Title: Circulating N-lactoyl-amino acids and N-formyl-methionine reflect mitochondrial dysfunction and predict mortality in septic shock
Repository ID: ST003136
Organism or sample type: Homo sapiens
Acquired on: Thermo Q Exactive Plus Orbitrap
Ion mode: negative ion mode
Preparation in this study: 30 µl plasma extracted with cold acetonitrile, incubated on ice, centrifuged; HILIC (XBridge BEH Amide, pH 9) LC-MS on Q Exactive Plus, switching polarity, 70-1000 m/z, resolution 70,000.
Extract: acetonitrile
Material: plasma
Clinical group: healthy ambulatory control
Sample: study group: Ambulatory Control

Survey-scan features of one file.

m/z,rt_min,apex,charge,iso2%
364.889,14.13,5.1e4,1,-
141.020,14.15,3.9e4,-,-
185.155,14.17,3.0e4,-,-
234.976,14.19,2.3e5,-,-
265.148,14.19,1.8e5,-,-
311.169,14.22,1.9e5,-,-
240.871,14.22,1.4e5,-,-
227.202,14.22,1.3e5,-,-
238.870,14.22,1.1e5,-,-
237.871,14.22,9.4e4,-,-
234.872,14.22,8.9e4,-,-
344.006,14.22,7.3e4,-,-
236.971,14.22,6.8e4,-,-
236.871,14.22,6.2e4,-,-
239.872,14.22,6.1e4,-,-
246.958,14.22,5.4e4,-,-
271.228,14.22,4.5e4,-,-
297.244,14.22,3.9e4,-,-
217.003,14.22,3.0e4,-,-
160.893,14.22,2.7e4,-,-
318.848,14.22,2.6e4,-,-
268.942,14.22,2.4e4,-,-
173.958,14.24,6.9e5,-,-
325.184,14.24,2.2e5,-,-
72.993,14.24,1.1e5,-,-
339.200,14.24,1.0e5,-,-
281.249,14.24,9.5e4,-,-
116.025,14.24,8.2e4,-,-
241.218,14.24,7.1e4,-,-
269.249,14.24,6.5e4,-,-
242.873,14.24,5.7e4,-,-
299.259,14.24,3.9e4,-,-
156.895,14.24,2.5e4,-,-
195.913,14.24,2.5e4,-,-
106.041,14.26,1.6e5,-,-
130.041,14.26,1.1e5,-,-
120.057,14.26,9.8e4,-,-
144.057,14.26,6.7e4,-,-
235.122,14.26,6.0e4,-,-
305.927,14.26,3.8e4,-,-
117.046,14.26,3.6e4,-,-
169.052,14.26,2.7e4,-,-
416.022,14.26,2.5e4,-,-
91.030,14.28,4.6e5,-,-
220.971,14.28,1.2e5,-,-
167.983,14.28,1.2e5,-,-
352.213,14.28,1.2e5,-,-
142.041,14.28,9.5e4,-,-
132.057,14.28,7.1e4,-,-
222.968,14.28,5.9e4,-,-
156.057,14.28,5.4e4,-,-
229.002,14.28,4.7e4,-,-
292.192,14.28,4.5e4,-,-
221.155,14.28,3.9e4,-,-
181.052,14.28,3.8e4,-,-
306.925,14.28,3.4e4,-,-
268.902,14.28,2.6e4,-,-
330.956,14.28,2.5e4,-,-
195.068,14.28,2.5e4,-,-
227.005,14.30,7.0e5,-,-
285.990,14.30,1.2e5,-,-
134.047,14.30,7.9e4,-,-
252.979,14.30,6.3e4,-,-
304.928,14.32,1.6e5,-,-
250.982,14.32,1.4e5,-,-
168.981,14.35,8.0e4,-,-
228.005,14.35,6.3e4,-,-
175.954,14.35,3.5e4,-,-
234.983,14.35,2.4e4,-,-
391.289,14.39,7.9e4,1,-
328.959,14.39,2.3e4,-,-
292.946,14.41,3.0e5,-,-
233.924,14.41,1.5e5,-,-
244.961,14.41,1.4e5,-,-
233.978,14.41,1.0e5,-,-
234.922,14.41,1.0e5,-,-
122.025,14.41,8.0e4,-,-
329.031,14.41,6.9e4,-,-
172.951,14.41,6.1e4,-,-
330.990,14.41,3.9e4,-,-
181.010,14.43,4.1e5,1,-
91.030,14.43,3.8e5,-,-
167.987,14.43,3.2e4,-,-
328.985,14.45,4.8e4,-,-
358.946,14.45,3.8e4,-,-
344.959,14.45,3.0e4,-,-
302.948,14.45,2.5e4,-,-
336.964,14.48,7.8e4,-,-
286.974,14.48,4.5e4,-,-
196.984,14.48,4.3e4,-,-
293.945,14.48,4.2e4,-,-
352.937,14.48,3.0e4,-,-
246.981,14.50,1.7e5,-,-
262.955,14.50,7.5e4,-,-
368.921,14.50,2.8e4,-,-
189.089,14.52,3.7e4,-,-
172.952,14.61,5.6e4,-,-
257.016,14.65,8.6e4,-,-
351.012,14.65,3.6e4,-,-
157.006,14.65,3.0e4,-,-
335.035,14.65,2.5e4,-,-
254.961,14.67,3.4e5,-,-
314.929,14.67,6.5e4,-,-
164.012,14.67,4.1e4,-,-
371.868,14.67,2.6e4,-,-
174.955,14.69,5.7e5,-,-
310.902,14.69,4.9e5,-,-
292.892,14.69,3.1e5,-,-
197.994,14.69,1.2e5,-,-
313.053,14.69,1.0e5,1,-
198.991,14.69,8.7e4,-,-
291.084,14.69,8.3e4,-,-
334.939,14.69,7.1e4,-,-
350.861,14.69,4.9e4,-,-
255.960,14.69,3.3e4,-,-
366.886,14.69,2.4e4,-,-
245.961,14.69,2.3e4,-,-
374.328,14.71,7.4e4,1,-
294.888,14.71,4.8e4,-,-
381.977,14.71,4.6e4,-,-
190.036,14.71,4.1e4,-,-
316.981,14.71,3.7e4,-,-
372.866,14.71,2.3e4,-,-
156.944,14.76,7.3e4,-,-
414.876,14.76,4.7e4,-,-
136.936,14.76,4.0e4,-,-
274.881,14.78,4.7e4,-,-
167.021,14.78,3.6e4,-,-
267.055,14.78,2.3e4,-,-
370.869,14.80,8.7e4,-,-
74.025,14.80,6.3e4,-,-
474.843,14.80,4.6e4,-,-
419.902,14.80,3.6e4,-,-
160.893,14.80,2.9e4,-,-
172.968,14.80,2.3e4,-,-
286.912,14.82,2.7e5,-,-
312.899,14.82,6.5e4,-,-
268.998,14.82,3.1e4,-,-
316.045,14.84,1.1e5,1,-
311.902,14.84,9.8e4,-,-
348.935,14.84,7.3e4,1,-
293.891,14.84,6.7e4,-,-
287.912,14.84,4.2e4,-,-
316.848,14.84,2.4e4,-,-
288.909,14.87,1.3e5,-,-
278.997,14.87,4.8e4,-,-
162.893,14.87,3.9e4,-,-
318.848,14.87,3.3e4,-,-
374.895,14.87,3.2e4,-,-
338.964,14.87,2.7e4,-,-
173.962,14.87,2.6e4,-,-
159.894,14.87,2.5e4,-,-
156.895,14.87,2.5e4,-,-
147.947,14.87,2.3e4,-,-
100.946,14.89,3.5e4,-,-
417.906,14.89,3.5e4,-,-
257.960,14.89,3.0e4,-,-
172.950,14.91,6.7e4,-,-
74.025,14.91,6.1e4,-,-
418.902,14.93,1.5e5,-,-
155.947,14.93,1.2e5,-,-
337.898,14.93,1.2e5,-,-
248.987,14.93,9.5e4,-,-
276.943,14.93,6.1e4,-,-
270.935,14.93,5.8e4,-,-
396.866,14.93,5.0e4,1,-
500.905,14.93,2.9e4,-,-
256.961,14.95,1.8e5,-,-
211.931,14.95,4.5e4,-,-
382.971,14.95,3.7e4,-,-
316.928,14.95,2.6e4,-,-
270.969,14.95,2.5e4,-,-
478.869,14.95,2.5e4,-,-
434.876,15.02,2.9e4,-,-
422.928,15.02,2.3e4,-,-
292.917,15.08,2.4e4,-,-
91.030,15.39,4.4e5,-,-
